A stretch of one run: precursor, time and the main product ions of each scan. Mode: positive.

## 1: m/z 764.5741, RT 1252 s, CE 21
[102.128, 100] [764.574, 38]

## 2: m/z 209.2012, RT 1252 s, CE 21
[149.023, 4] [167.034, 1] [209.201, 100]

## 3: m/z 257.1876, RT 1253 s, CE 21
[60.008, 1] [96.981, 1] [195.013, 2] [257.188, 100]

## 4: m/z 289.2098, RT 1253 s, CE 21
[88.112, 100] [137.924, 8] [258.173, 7] [263.732, 9] [265.203, 10]

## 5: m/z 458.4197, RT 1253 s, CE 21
[78.931, 69] [88.112, 100] [141.884, 81] [335.809, 74] [364.755, 95] [404.176, 80] [409.166, 92]

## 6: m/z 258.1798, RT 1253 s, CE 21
[75.960, 3] [76.034, 3] [94.897, 3] [171.980, 3] [196.005, 6] [258.179, 100]

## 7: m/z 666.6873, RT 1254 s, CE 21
[102.128, 100] [118.988, 6] [538.074, 6] [565.565, 8] [666.690, 23]

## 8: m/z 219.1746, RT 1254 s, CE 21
[62.946, 2] [66.027, 2] [177.091, 3] [199.134, 2] [202.090, 3] [219.174, 100]

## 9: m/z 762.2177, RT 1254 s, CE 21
[102.128, 57] [202.003, 51] [243.918, 43] [372.798, 45] [441.712, 38] [507.341, 40] [513.927, 39] [577.868, 43] [635.898, 44] [641.335, 47] [666.636, 43] [762.219, 100]

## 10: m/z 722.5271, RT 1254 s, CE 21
[99.990, 3] [109.130, 2] [121.969, 2] [265.269, 2] [434.690, 2] [495.265, 8] [551.328, 19] [567.633, 3] [607.390, 29] [663.454, 33] [722.526, 100]

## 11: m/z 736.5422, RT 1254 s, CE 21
[337.013, 2] [551.327, 5] [607.391, 11] [663.453, 11] [711.425, 3] [736.542, 100]

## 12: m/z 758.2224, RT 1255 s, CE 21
[81.905, 3] [149.045, 11] [221.084, 5] [239.095, 6] [277.824, 3] [281.050, 16] [295.102, 4] [299.062, 28] [341.018, 10] [355.070, 12] [359.027, 13] [415.038, 14] [415.069, 3] [429.087, 16] [485.654, 4] [503.106, 7] [742.677, 3] [758.222, 100]

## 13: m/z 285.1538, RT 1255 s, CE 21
[52.941, 6] [55.907, 7] [116.966, 31] [123.105, 7] [143.012, 6] [159.013, 53] [201.007, 7] [201.060, 45] [229.833, 6] [241.091, 26] [243.107, 83] [285.154, 100]

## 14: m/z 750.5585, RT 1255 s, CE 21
[88.112, 100] [750.558, 60]

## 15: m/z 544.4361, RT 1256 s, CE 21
[133.152, 64] [227.083, 100] [436.318, 58] [528.837, 58]

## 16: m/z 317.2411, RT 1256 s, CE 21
[56.992, 11] [66.999, 14] [102.128, 100] [149.977, 12] [169.800, 11] [233.738, 11]

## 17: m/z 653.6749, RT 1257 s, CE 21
[88.112, 100] [192.105, 21] [299.819, 20] [555.883, 22] [653.678, 61]

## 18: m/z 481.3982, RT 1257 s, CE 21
[158.964, 4] [318.792, 19] [363.790, 100] [381.801, 39] [422.840, 66] [423.847, 4] [440.849, 7]

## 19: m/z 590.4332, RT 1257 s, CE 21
[96.922, 14] [102.128, 100] [124.910, 14] [188.242, 11] [293.933, 12] [330.844, 18] [448.141, 11] [590.429, 21]

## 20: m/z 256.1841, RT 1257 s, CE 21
[125.107, 1] [194.009, 4] [207.186, 1] [256.184, 100]

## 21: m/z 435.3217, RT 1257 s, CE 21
[137.088, 33] [265.987, 31] [319.839, 31] [435.325, 100]

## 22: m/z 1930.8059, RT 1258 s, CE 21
[442.332, 100] [482.770, 85] [624.984, 80] [689.797, 94] [1140.838, 86] [1574.554, 93]

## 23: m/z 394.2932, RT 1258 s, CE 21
[52.026, 47] [120.886, 50] [151.027, 64] [196.778, 47] [209.117, 100] [282.779, 51] [394.297, 56]

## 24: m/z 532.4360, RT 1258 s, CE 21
[61.836, 24] [67.475, 25] [71.281, 25] [79.326, 26] [86.916, 23] [131.351, 30] [142.123, 100] [173.315, 29] [177.385, 24] [192.418, 25]

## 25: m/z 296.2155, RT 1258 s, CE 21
[125.107, 23] [207.185, 47] [296.215, 100]

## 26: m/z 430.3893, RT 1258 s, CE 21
[60.081, 12] [64.977, 7] [80.893, 5] [98.984, 11] [110.050, 6] [120.871, 5] [136.092, 5] [158.964, 100] [430.387, 10]

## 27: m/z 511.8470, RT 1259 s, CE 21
[58.994, 76] [64.978, 78] [75.942, 74] [89.060, 86] [91.009, 89] [124.037, 75] [133.086, 100] [364.218, 91] [389.745, 84]

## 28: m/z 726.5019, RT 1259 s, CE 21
[79.869, 20] [102.128, 100] [108.898, 22] [158.964, 27] [487.328, 22] [641.052, 24] [663.677, 22] [726.499, 47]

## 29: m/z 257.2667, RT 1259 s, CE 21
[177.215, 1] [194.009, 2] [195.012, 3] [196.005, 2] [203.980, 1] [257.267, 100]

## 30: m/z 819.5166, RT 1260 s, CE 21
[103.927, 45] [109.140, 41] [140.078, 42] [146.894, 40] [156.138, 39] [156.175, 100] [417.209, 54] [582.146, 54]

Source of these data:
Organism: Homo sapiens; human cytomegalovirus
Instrument: Thermo Orbitrap Exploris 240
Time: 72 hours post infection
Treatment: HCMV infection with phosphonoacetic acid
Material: cultured primary fibroblast cells
Dose: 100 ug/mL
Method: positive mode, reversed phase C18
Strain: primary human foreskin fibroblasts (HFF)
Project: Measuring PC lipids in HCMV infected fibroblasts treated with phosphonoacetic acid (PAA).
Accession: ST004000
